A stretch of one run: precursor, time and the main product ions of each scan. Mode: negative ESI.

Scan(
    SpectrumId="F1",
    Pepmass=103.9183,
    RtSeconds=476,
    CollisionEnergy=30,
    msms=[(59.012, 5), (72.991, 17), (75.007, 15), (87.923, 4), (103.918, 100)]
)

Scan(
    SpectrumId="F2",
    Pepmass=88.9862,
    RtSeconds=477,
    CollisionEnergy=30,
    msms=[(59.012, 3), (60.991, 100), (71.012, 7), (87.007, 2), (88.986, 59)]
)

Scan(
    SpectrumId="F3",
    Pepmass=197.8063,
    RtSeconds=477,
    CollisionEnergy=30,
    msms=[(61.986, 4), (103.918, 20), (122.892, 6), (123.900, 4), (141.911, 12), (153.898, 4), (154.903, 2), (160.840, 33), (162.837, 90), (169.906, 4), (197.806, 100)]
)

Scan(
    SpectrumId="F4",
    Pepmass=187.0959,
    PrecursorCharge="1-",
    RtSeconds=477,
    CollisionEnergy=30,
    msms=[(59.012, 6), (61.987, 8), (87.924, 5), (97.064, 5), (99.924, 25), (115.919, 13), (116.927, 9), (125.095, 100), (125.871, 14), (126.098, 7), (141.866, 38), (157.861, 9), (159.877, 24), (187.096, 83)]
)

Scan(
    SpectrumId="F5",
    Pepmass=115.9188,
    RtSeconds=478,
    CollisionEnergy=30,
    msms=[(59.012, 4), (72.044, 3), (73.028, 100), (74.023, 5), (88.038, 4), (98.023, 5), (99.007, 11), (99.924, 47), (115.919, 62)]
)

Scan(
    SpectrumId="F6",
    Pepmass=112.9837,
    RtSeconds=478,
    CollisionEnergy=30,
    msms=[(57.033, 2), (68.994, 100), (69.033, 30), (71.012, 3), (85.028, 19), (86.023, 2), (112.984, 7)]
)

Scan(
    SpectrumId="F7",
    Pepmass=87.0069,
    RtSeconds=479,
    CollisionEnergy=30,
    msms=[(58.510, 2), (59.012, 2), (69.616, 8), (82.578, 2), (87.007, 100)]
)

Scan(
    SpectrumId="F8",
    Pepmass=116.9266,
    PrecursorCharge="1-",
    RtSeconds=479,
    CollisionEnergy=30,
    msms=[(59.012, 2), (71.048, 1), (72.007, 1), (73.028, 47), (74.023, 3), (74.031, 1), (99.007, 4), (99.924, 13), (100.924, 3), (116.927, 100)]
)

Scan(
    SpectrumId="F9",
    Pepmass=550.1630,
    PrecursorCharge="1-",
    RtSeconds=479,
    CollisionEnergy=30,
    msms=[(135.029, 34), (150.040, 49), (267.072, 100), (268.075, 7), (282.083, 63), (283.087, 5)]
)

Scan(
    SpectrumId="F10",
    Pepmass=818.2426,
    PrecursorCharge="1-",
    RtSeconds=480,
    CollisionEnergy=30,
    msms=[(135.029, 15), (150.040, 22), (267.072, 100), (268.075, 7), (282.083, 54), (283.087, 4)]
)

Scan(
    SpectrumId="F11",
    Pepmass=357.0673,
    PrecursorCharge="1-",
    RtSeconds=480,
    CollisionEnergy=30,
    msms=[(60.991, 8), (78.957, 16), (88.986, 100), (96.007, 10), (114.054, 22), (115.050, 27), (128.033, 27), (131.044, 7), (134.045, 20), (145.060, 32), (242.076, 7), (243.061, 9), (267.072, 10), (339.129, 7)]
)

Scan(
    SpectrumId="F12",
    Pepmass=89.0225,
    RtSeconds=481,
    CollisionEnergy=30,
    msms=[(59.012, 1), (60.991, 14), (71.012, 1), (72.991, 1), (87.007, 1), (89.023, 100)]
)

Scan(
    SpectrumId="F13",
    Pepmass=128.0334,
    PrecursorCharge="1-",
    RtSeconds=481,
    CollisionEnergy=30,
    msms=[(82.028, 2), (85.028, 10), (101.023, 4), (128.033, 100)]
)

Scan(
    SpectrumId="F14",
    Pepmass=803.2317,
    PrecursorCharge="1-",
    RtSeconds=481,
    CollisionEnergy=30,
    msms=[(135.029, 21), (267.072, 100), (268.076, 6)]
)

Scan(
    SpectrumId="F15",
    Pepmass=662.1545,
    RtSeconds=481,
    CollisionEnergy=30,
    msms=[(78.957, 100), (96.968, 21), (125.034, 6), (128.033, 10), (146.080, 5), (254.077, 5), (275.106, 16), (277.122, 6), (309.094, 33), (355.072, 5), (357.088, 37), (389.060, 55), (564.178, 9), (662.155, 94)]
)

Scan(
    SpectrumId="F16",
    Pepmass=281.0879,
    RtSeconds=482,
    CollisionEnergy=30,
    msms=[(133.014, 5), (135.029, 6), (150.040, 100), (281.088, 10)]
)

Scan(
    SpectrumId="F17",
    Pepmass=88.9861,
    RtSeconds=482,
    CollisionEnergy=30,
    msms=[(50.039, 4), (59.012, 7), (60.991, 100), (71.012, 30), (87.007, 9), (88.986, 59)]
)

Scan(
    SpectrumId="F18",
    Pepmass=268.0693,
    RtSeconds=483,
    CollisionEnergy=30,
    msms=[(135.029, 100), (136.034, 79), (137.035, 3)]
)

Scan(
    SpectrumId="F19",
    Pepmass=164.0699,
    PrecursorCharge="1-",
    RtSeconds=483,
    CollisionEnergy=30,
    msms=[(72.007, 28), (91.054, 2), (147.043, 100), (148.047, 9), (164.070, 78)]
)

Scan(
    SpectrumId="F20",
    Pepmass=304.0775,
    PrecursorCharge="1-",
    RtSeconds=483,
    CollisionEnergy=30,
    msms=[(61.987, 100), (78.957, 7), (96.968, 3), (99.924, 3), (125.034, 18), (126.037, 12), (128.033, 6), (135.029, 3), (267.073, 6), (268.076, 2)]
)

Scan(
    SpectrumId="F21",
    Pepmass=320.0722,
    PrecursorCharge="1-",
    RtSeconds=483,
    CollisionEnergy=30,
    msms=[(61.987, 100), (78.957, 4), (125.034, 3), (150.040, 3), (195.005, 7), (282.083, 4)]
)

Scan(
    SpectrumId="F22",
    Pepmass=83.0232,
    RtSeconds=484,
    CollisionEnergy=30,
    msms=[(82.952, 15), (83.023, 100)]
)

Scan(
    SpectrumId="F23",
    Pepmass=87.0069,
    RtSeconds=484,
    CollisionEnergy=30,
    msms=[(56.737, 1), (57.008, 1), (59.012, 7), (61.778, 2), (69.705, 3), (69.709, 2), (87.007, 100)]
)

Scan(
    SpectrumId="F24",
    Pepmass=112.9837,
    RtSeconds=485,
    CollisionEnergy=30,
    msms=[(52.018, 3), (68.994, 100), (69.033, 19), (71.012, 5), (71.023, 3), (72.007, 8), (72.991, 3), (85.028, 15), (86.023, 15), (96.007, 26), (112.984, 8)]
)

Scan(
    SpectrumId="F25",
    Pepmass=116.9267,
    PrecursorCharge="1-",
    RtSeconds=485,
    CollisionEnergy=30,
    msms=[(59.012, 3), (71.048, 1), (72.007, 1), (73.028, 20), (74.023, 2), (99.007, 2), (99.924, 14), (100.924, 2), (116.927, 100)]
)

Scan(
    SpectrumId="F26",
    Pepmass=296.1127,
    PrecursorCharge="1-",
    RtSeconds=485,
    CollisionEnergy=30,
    msms=[(72.007, 3), (101.023, 17), (144.080, 10), (147.043, 14), (149.059, 4), (164.070, 100), (165.073, 6), (174.091, 2), (206.081, 18), (236.091, 3)]
)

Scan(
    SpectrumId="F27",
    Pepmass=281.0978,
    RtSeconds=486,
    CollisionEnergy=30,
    msms=[(61.987, 71), (88.039, 2), (133.014, 5), (135.029, 2), (150.040, 100), (218.102, 3)]
)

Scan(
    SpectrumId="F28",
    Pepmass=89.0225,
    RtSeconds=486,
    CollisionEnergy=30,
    msms=[(59.012, 2), (60.991, 8), (71.012, 3), (87.007, 3), (89.023, 100)]
)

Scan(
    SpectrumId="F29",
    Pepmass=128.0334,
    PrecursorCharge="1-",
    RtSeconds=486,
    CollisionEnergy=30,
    msms=[(82.028, 1), (85.028, 26), (86.023, 1), (101.022, 4), (128.033, 100)]
)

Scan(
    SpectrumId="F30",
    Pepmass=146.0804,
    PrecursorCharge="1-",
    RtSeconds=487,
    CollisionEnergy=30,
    msms=[(58.957, 2), (59.012, 3), (61.987, 3), (71.028, 2), (71.048, 100), (72.007, 4), (72.052, 2), (87.924, 3), (99.043, 33), (102.033, 13), (102.054, 9), (102.947, 9), (116.070, 9), (146.080, 74)]
)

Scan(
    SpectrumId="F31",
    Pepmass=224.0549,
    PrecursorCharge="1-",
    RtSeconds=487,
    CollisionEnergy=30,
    msms=[(59.012, 3), (82.028, 5), (94.028, 100), (95.031, 4), (107.036, 2), (180.065, 24), (181.097, 15), (224.055, 16)]
)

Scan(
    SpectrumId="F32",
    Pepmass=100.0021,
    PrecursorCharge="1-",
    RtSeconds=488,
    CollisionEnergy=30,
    msms=[(57.033, 24), (59.012, 8), (71.012, 3), (72.991, 100), (73.028, 13), (73.995, 2), (83.012, 2), (100.002, 75)]
)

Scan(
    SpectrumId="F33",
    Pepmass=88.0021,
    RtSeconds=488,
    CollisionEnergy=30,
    msms=[(58.907, 8), (59.012, 40), (60.991, 100), (71.012, 38), (88.002, 40)]
)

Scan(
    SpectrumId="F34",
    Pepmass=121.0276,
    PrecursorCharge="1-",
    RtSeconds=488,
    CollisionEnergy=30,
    msms=[(66.033, 1), (79.028, 1), (82.016, 2), (94.028, 17), (108.020, 1), (121.028, 100)]
)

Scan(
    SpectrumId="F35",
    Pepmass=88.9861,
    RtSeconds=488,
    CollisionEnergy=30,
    msms=[(59.012, 37), (60.991, 100), (71.012, 49), (87.007, 32), (88.986, 41)]
)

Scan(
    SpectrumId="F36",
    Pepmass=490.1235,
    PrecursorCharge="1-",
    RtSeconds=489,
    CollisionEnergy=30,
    msms=[(103.918, 3), (129.921, 31), (148.940, 4), (168.981, 2), (241.003, 7), (270.006, 7), (271.014, 100), (272.020, 21), (304.011, 4), (490.125, 5)]
)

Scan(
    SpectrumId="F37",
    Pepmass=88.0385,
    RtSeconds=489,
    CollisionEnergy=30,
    msms=[(59.012, 35), (60.991, 100), (62.960, 6), (71.012, 53), (88.039, 37)]
)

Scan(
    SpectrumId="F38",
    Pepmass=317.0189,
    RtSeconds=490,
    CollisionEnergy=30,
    msms=[(96.968, 10), (99.924, 20), (115.919, 14), (116.927, 62), (129.921, 54), (241.003, 11), (251.996, 20), (269.010, 10), (270.006, 31), (271.013, 100), (272.021, 49), (299.144, 16), (303.014, 15), (304.011, 13)]
)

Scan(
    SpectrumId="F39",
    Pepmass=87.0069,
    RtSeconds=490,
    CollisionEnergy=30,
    msms=[(52.231, 2), (59.012, 4), (69.543, 2), (69.705, 3), (69.708, 3), (87.007, 100)]
)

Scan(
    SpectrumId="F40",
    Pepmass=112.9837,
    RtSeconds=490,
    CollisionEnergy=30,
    msms=[(68.994, 100), (69.033, 12), (71.012, 5), (71.023, 6), (72.007, 8), (72.991, 2), (85.028, 12), (86.023, 10), (96.007, 18), (112.984, 6)]
)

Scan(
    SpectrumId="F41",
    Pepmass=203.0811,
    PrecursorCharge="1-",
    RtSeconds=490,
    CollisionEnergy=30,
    msms=[(72.007, 24), (74.023, 31), (116.049, 85), (117.052, 6), (130.064, 2), (142.064, 24), (143.068, 2), (159.091, 26), (160.095, 2), (186.054, 5), (203.081, 100)]
)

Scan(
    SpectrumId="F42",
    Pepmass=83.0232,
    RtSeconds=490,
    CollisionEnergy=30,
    msms=[(82.952, 8), (83.023, 100)]
)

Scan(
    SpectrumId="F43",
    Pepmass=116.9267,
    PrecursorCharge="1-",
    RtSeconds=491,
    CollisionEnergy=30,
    msms=[(59.012, 2), (70.014, 1), (71.048, 1), (72.007, 1), (73.028, 20), (74.023, 1), (87.043, 1), (99.007, 2), (99.924, 15), (100.924, 2), (116.927, 100)]
)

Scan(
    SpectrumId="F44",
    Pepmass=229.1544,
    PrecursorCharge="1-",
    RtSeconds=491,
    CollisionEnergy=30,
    msms=[(61.986, 1), (67.028, 1), (67.910, 5), (67.914, 3), (78.957, 3), (99.924, 2), (113.925, 1), (115.086, 3), (130.086, 22), (185.164, 32), (185.925, 1), (185.946, 1), (186.167, 4), (229.155, 100)]
)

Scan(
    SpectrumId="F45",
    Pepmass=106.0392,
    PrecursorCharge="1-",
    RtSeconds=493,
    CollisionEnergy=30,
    msms=[(64.005, 6), (64.018, 11), (65.013, 32), (65.997, 20), (79.028, 1), (87.923, 3), (89.924, 1), (106.039, 100)]
)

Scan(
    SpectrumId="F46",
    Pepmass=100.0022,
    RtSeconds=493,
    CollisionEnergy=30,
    msms=[(55.017, 2), (57.033, 47), (58.028, 4), (59.012, 10), (71.012, 5), (72.991, 100), (73.028, 22), (83.012, 3), (100.002, 96)]
)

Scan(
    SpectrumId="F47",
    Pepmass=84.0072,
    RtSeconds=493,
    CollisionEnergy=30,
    msms=[(57.033, 36), (57.992, 100)]
)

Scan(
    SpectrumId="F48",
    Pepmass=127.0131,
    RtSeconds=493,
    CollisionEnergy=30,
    msms=[(82.028, 37), (83.012, 5), (83.048, 7), (84.044, 9), (85.039, 10), (86.023, 8), (127.013, 100)]
)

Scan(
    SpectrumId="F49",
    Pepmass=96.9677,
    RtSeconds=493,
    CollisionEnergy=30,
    msms=[(78.957, 100), (96.968, 18)]
)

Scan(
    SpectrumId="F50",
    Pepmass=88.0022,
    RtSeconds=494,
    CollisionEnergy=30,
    msms=[(59.012, 54), (60.991, 100), (71.012, 94), (78.886, 12), (88.002, 67)]
)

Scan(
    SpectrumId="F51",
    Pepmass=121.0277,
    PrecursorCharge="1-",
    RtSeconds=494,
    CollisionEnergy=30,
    msms=[(61.987, 1), (66.033, 1), (67.028, 1), (79.028, 2), (82.015, 1), (93.033, 1), (94.028, 17), (95.023, 1), (108.020, 1), (121.028, 100)]
)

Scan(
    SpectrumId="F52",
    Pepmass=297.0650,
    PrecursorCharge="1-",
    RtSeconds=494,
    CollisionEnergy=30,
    msms=[(135.029, 100), (136.033, 4), (297.065, 40)]
)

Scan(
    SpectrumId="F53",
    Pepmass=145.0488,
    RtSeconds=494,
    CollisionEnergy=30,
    msms=[(81.033, 8), (83.048, 96), (84.052, 3), (101.059, 100), (101.950, 3), (102.033, 13), (102.054, 10), (102.062, 3), (115.919, 7), (118.039, 9), (127.038, 3), (128.034, 2), (145.049, 51)]
)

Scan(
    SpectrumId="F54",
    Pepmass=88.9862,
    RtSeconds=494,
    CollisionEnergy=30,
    msms=[(59.012, 78), (60.991, 100), (71.012, 82), (87.007, 54), (88.986, 26)]
)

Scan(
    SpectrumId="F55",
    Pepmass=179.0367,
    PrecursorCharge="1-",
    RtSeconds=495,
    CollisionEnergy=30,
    msms=[(72.991, 41), (75.007, 46), (79.955, 27), (87.007, 14), (90.996, 20), (94.028, 14), (95.023, 11), (103.918, 25), (104.926, 14), (109.039, 11), (116.070, 23), (134.986, 77), (161.044, 17), (179.037, 100)]
)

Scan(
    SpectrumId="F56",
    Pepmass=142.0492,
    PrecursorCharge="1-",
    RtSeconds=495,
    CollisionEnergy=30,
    msms=[(71.012, 4), (75.007, 4), (99.043, 9), (99.079, 4), (99.925, 4), (100.038, 5), (114.054, 6), (115.038, 4), (142.049, 100)]
)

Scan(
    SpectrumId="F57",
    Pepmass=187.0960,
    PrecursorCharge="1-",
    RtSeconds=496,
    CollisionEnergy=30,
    msms=[(59.012, 8), (61.987, 19), (97.064, 5), (99.924, 18), (115.038, 6), (115.919, 9), (116.927, 7), (125.059, 9), (125.095, 100), (141.866, 91), (143.069, 5), (143.937, 7), (159.877, 54), (187.096, 82)]
)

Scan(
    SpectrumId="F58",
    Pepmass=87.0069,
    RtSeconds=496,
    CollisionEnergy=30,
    msms=[(53.034, 2), (57.992, 2), (59.012, 4), (87.007, 100)]
)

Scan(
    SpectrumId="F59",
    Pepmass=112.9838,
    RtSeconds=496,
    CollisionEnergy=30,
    msms=[(58.028, 2), (68.994, 100), (69.033, 11), (71.012, 2), (71.023, 2), (72.007, 5), (85.028, 9), (86.023, 9), (96.007, 9), (112.984, 2)]
)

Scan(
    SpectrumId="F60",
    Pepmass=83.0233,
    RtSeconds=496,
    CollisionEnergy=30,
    msms=[(81.033, 1), (83.023, 100)]
)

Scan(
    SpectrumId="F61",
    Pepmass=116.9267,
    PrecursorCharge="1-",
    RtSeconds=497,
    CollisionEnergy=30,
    msms=[(59.012, 1), (71.048, 1), (72.007, 1), (73.028, 16), (74.023, 1), (74.031, 1), (99.007, 2), (99.924, 14), (100.924, 1), (116.927, 100)]
)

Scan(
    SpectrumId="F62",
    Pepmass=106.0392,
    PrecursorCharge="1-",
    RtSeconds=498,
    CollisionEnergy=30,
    msms=[(64.005, 4), (64.018, 10), (65.013, 26), (65.997, 15), (79.028, 1), (87.923, 2), (89.924, 1), (103.918, 2), (106.039, 100)]
)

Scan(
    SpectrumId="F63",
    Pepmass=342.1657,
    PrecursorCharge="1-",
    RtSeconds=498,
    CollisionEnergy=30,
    msms=[(58.028, 5), (61.987, 5), (114.054, 100), (115.057, 4), (138.054, 6), (168.065, 26), (197.092, 5), (209.092, 3), (213.123, 5), (226.155, 11), (227.103, 18), (268.166, 10), (312.156, 5), (342.166, 42)]
)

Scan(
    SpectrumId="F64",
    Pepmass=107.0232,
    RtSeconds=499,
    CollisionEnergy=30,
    msms=[(64.005, 15), (65.013, 100), (65.997, 65), (80.012, 2), (90.008, 9), (107.023, 23)]
)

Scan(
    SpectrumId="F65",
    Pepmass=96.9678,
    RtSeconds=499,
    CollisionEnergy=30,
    msms=[(78.957, 100), (96.968, 18)]
)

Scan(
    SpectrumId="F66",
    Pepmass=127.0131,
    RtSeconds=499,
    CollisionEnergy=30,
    msms=[(53.054, 5), (56.993, 5), (66.033, 5), (82.028, 41), (82.032, 6), (83.048, 12), (84.044, 8), (85.039, 25), (86.023, 6), (98.023, 8), (99.007, 5), (100.038, 7), (110.926, 5), (127.013, 100)]
)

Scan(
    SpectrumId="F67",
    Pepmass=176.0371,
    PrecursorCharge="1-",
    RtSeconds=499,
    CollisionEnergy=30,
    msms=[(70.028, 3), (84.044, 34), (98.023, 100), (99.026, 3), (128.033, 97), (129.037, 4), (132.047, 5), (176.037, 78)]
)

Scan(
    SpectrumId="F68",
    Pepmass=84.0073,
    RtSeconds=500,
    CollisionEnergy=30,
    msms=[(55.017, 18), (57.033, 18), (57.992, 100), (77.916, 14)]
)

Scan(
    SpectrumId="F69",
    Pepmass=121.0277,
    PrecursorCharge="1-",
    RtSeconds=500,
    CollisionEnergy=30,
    msms=[(65.997, 1), (66.033, 1), (67.028, 1), (79.028, 1), (82.015, 1), (94.028, 16), (95.023, 1), (108.020, 1), (121.028, 100)]
)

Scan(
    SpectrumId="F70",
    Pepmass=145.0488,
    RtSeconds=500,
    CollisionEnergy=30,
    msms=[(81.033, 9), (83.048, 74), (99.079, 5), (101.059, 100), (102.033, 19), (102.054, 6), (102.062, 9), (115.919, 10), (118.028, 4), (118.039, 20), (119.023, 9), (127.038, 5), (128.033, 4), (145.049, 55)]
)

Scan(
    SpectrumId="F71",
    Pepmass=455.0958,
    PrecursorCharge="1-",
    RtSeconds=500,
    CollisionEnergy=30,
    msms=[(78.957, 48), (96.968, 100), (138.978, 4), (199.000, 14), (212.081, 2), (213.015, 14), (241.072, 6), (255.088, 11), (455.095, 29)]
)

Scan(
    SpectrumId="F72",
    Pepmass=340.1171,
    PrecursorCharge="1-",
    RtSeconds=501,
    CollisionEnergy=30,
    msms=[(61.987, 100), (164.835, 2)]
)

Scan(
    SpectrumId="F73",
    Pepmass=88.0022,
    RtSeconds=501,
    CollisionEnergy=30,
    msms=[(59.012, 54), (60.991, 72), (71.012, 100), (75.072, 9), (88.002, 67)]
)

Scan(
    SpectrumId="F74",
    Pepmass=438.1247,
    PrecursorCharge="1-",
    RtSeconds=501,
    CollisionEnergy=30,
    msms=[(61.987, 100), (96.968, 3), (306.075, 3)]
)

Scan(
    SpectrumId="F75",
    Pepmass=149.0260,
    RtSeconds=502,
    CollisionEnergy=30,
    msms=[(65.013, 13), (67.028, 9), (97.112, 7), (101.023, 17), (103.089, 7), (108.055, 11), (121.028, 61), (121.039, 8), (122.023, 11), (123.018, 10), (134.022, 12), (142.096, 7), (149.025, 100)]
)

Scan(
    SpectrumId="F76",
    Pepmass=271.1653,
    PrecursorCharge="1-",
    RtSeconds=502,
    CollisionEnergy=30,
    msms=[(59.012, 34), (71.029, 28), (99.924, 61), (143.044, 100)]
)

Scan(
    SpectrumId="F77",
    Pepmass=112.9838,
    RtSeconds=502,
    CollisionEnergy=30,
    msms=[(68.994, 100), (69.033, 8), (71.023, 3), (72.007, 6), (85.028, 8), (86.023, 9), (96.007, 9), (112.984, 7)]
)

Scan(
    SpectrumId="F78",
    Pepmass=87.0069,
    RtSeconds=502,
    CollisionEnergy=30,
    msms=[(59.012, 3), (70.659, 3), (75.508, 2), (82.855, 2), (87.007, 100)]
)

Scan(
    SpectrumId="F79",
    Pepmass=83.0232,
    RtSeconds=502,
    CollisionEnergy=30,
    msms=[(68.000, 1), (83.023, 100)]
)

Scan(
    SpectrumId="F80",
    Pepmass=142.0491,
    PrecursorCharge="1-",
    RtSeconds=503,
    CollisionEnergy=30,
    msms=[(58.028, 4), (70.043, 5), (70.046, 5), (75.007, 4), (99.043, 16), (100.039, 4), (114.054, 4), (142.049, 100)]
)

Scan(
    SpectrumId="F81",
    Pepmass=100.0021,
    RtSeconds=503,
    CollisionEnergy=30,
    msms=[(55.017, 2), (57.033, 29), (58.028, 4), (59.012, 9), (71.012, 4), (71.027, 2), (72.991, 75), (73.028, 18), (83.012, 4), (100.002, 100)]
)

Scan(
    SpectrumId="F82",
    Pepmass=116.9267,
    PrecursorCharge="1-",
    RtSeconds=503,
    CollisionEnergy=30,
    msms=[(59.012, 1), (71.048, 1), (72.008, 1), (73.028, 20), (74.023, 1), (90.008, 1), (99.007, 1), (99.924, 16), (100.924, 2), (116.927, 100)]
)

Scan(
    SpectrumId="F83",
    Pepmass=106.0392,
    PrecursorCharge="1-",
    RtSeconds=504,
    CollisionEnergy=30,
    msms=[(64.005, 4), (64.018, 10), (65.013, 24), (65.997, 12), (79.028, 1), (87.924, 2), (89.924, 1), (103.918, 1), (106.039, 100)]
)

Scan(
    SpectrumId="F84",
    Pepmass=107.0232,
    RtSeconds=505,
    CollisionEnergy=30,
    msms=[(64.005, 14), (64.018, 2), (65.013, 100), (65.997, 59), (90.008, 9), (107.023, 28)]
)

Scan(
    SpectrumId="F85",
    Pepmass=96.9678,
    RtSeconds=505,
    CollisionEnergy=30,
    msms=[(78.957, 100), (96.968, 17)]
)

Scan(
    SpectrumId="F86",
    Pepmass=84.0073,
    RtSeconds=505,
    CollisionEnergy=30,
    msms=[(56.999, 16), (57.033, 30), (57.992, 95), (84.007, 100)]
)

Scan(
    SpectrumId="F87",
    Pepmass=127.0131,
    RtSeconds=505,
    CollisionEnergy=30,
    msms=[(58.028, 5), (69.031, 14), (82.028, 36), (83.048, 6), (84.044, 9), (85.028, 4), (85.039, 23), (86.023, 15), (100.038, 7), (127.013, 100)]
)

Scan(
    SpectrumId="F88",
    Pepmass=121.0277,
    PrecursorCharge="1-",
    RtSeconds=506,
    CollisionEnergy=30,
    msms=[(65.013, 1), (65.997, 1), (66.033, 1), (67.028, 1), (79.028, 2), (82.015, 1), (93.033, 1), (94.028, 16), (95.023, 1), (108.020, 1), (121.028, 100)]
)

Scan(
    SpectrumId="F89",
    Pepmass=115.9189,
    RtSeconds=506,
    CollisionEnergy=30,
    msms=[(59.012, 6), (72.044, 6), (73.028, 100), (74.023, 13), (89.013, 7), (90.008, 4), (98.023, 2), (99.007, 9), (99.924, 89), (115.919, 77)]
)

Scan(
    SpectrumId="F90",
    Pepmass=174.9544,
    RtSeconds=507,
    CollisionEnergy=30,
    msms=[(91.028, 4), (105.044, 2), (118.964, 13), (121.039, 2), (130.942, 5), (134.034, 6), (146.959, 100), (147.963, 2), (148.050, 12), (149.034, 4), (174.955, 12)]
)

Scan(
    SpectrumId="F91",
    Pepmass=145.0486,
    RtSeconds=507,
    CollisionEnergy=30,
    msms=[(65.013, 6), (81.032, 7), (83.048, 67), (99.079, 7), (101.059, 100), (101.950, 5), (102.033, 25), (102.054, 21), (115.919, 9), (118.027, 6), (118.039, 38), (119.023, 8), (127.038, 7), (145.049, 67)]
)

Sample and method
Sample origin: Homo sapiens
Material: colorectal cancer cells
Genotype: wild type (negative control shRNA)
Treatment: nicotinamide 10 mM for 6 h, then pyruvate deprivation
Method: negative mode, HSS T3 reversed phase
Strain: RKO
Time: 72 h pyruvate deprivation
Study: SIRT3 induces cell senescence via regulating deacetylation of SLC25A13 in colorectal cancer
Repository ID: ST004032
